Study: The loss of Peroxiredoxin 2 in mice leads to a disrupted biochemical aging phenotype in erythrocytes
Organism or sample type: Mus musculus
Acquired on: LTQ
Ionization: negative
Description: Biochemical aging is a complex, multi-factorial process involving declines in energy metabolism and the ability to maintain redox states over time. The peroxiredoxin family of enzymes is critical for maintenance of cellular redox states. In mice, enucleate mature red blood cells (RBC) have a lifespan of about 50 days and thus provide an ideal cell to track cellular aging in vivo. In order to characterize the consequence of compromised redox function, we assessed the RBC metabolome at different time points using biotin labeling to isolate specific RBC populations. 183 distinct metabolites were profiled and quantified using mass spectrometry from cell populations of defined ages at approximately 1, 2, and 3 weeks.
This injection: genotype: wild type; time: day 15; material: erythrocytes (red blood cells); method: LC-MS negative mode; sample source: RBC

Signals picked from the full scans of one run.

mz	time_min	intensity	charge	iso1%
364.9	0.54	2.8e4	1	19
265.0	0.55	5.9e5	1	4
132.1	0.55	1.5e5	-	-
339.0	0.55	9.8e4	1	7
530.8	0.55	6.9e4	1	8
604.8	0.55	1.6e4	1	11
450.8	0.56	3.4e4	-	-
185.0	0.57	1.5e5	1	6
167.0	0.57	2.5e4	1	10
370.9	0.57	1.7e4	-	-
362.8	0.59	5.5e4	-	-
282.9	0.59	3.2e4	-	-
460.5	0.59	2.2e4	-	-
364.7	0.60	3.0e4	-	-
380.7	0.60	2.2e4	-	-
195.0	0.61	3.8e5	-	-
292.8	0.61	2.2e5	1	1
390.6	0.61	2.0e5	-	-
143.0	0.61	1.5e5	1	5
488.5	0.61	1.1e5	-	-
169.0	0.61	6.0e4	-	-
586.5	0.61	5.8e4	-	-
171.1	0.61	3.0e4	-	-
267.0	0.61	2.0e4	-	-
560.4	0.61	1.9e4	1	14
229.0	0.61	1.9e4	-	-
382.7	0.61	1.6e4	-	-
684.5	0.61	1.6e4	-	-
506.0	0.61	3.6e4	1	7
603.6	0.61	2.5e4	-	-
130.1	0.61	2.0e4	-	-
252.6	0.61	1.9e4	1	28
487.9	0.61	1.8e4	-	-
708.8	0.63	9.0e4	1	26
305.1	0.63	8.9e4	-	-
806.6	0.63	2.9e4	1	30
565.1	0.63	2.2e4	-	-
611.1	0.64	1.2e5	1	26
207.0	0.64	4.0e4	-	-
133.0	0.64	2.9e5	-	-
